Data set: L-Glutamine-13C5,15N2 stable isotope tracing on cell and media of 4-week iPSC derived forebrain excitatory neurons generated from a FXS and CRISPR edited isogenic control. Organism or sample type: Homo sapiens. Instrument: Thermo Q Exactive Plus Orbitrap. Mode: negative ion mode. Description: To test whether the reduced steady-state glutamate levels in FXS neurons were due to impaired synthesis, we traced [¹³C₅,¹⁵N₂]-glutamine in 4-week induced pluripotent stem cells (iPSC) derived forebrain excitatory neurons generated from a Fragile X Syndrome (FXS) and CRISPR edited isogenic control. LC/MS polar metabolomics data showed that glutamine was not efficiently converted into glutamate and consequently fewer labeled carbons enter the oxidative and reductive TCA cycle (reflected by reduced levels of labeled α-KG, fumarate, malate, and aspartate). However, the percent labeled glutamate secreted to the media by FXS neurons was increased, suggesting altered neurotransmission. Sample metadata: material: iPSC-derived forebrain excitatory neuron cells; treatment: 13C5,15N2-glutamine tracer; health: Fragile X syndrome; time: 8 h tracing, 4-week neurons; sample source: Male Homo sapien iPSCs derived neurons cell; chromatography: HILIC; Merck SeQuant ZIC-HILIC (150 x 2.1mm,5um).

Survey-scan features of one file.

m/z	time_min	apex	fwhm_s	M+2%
231.089	16.17	3.0e5	10	-
269.116	16.17	2.9e5	10	-
224.094	16.17	2.8e5	10	9
271.095	16.17	2.8e5	10	-
223.073	16.17	2.8e5	10	-
242.068	16.17	2.6e5	10	-
229.073	16.17	2.5e5	10	-
257.116	16.17	2.5e5	10	-
259.095	16.17	2.5e5	10	-
257.079	16.17	2.2e5	10	-
245.079	16.17	2.1e5	10	-
273.111	16.17	2.1e5	10	-
238.073	16.17	2.1e5	10	-
281.116	16.17	2.0e5	10	-
231.100	16.17	2.0e5	10	-
254.105	16.17	2.0e5	10	-
227.093	16.17	1.9e5	5	-
248.079	16.17	1.8e5	10	-
256.095	16.17	1.8e5	10	-
252.100	16.17	1.8e5	10	-
260.115	16.17	1.7e5	10	-
296.127	16.17	1.7e5	10	-
270.100	16.17	1.6e5	10	-
233.104	16.17	1.5e5	10	-
262.095	16.17	1.5e5	10	-
226.084	16.17	1.5e5	8	-
280.095	16.17	1.5e5	10	-
269.079	16.17	1.4e5	10	-
233.079	16.17	1.4e5	4	-
308.127	16.17	1.4e5	4	-
232.120	16.17	1.4e5	4	-
264.100	16.17	1.4e5	10	-
301.106	16.17	1.3e5	10	-
289.106	16.17	1.3e5	6	-
266.080	16.17	1.3e5	4	-
274.095	16.17	1.3e5	10	-
266.116	16.17	1.3e5	10	-
248.115	16.17	1.3e5	10	-
245.068	16.17	1.2e5	9	-
279.100	16.17	1.2e5	10	-
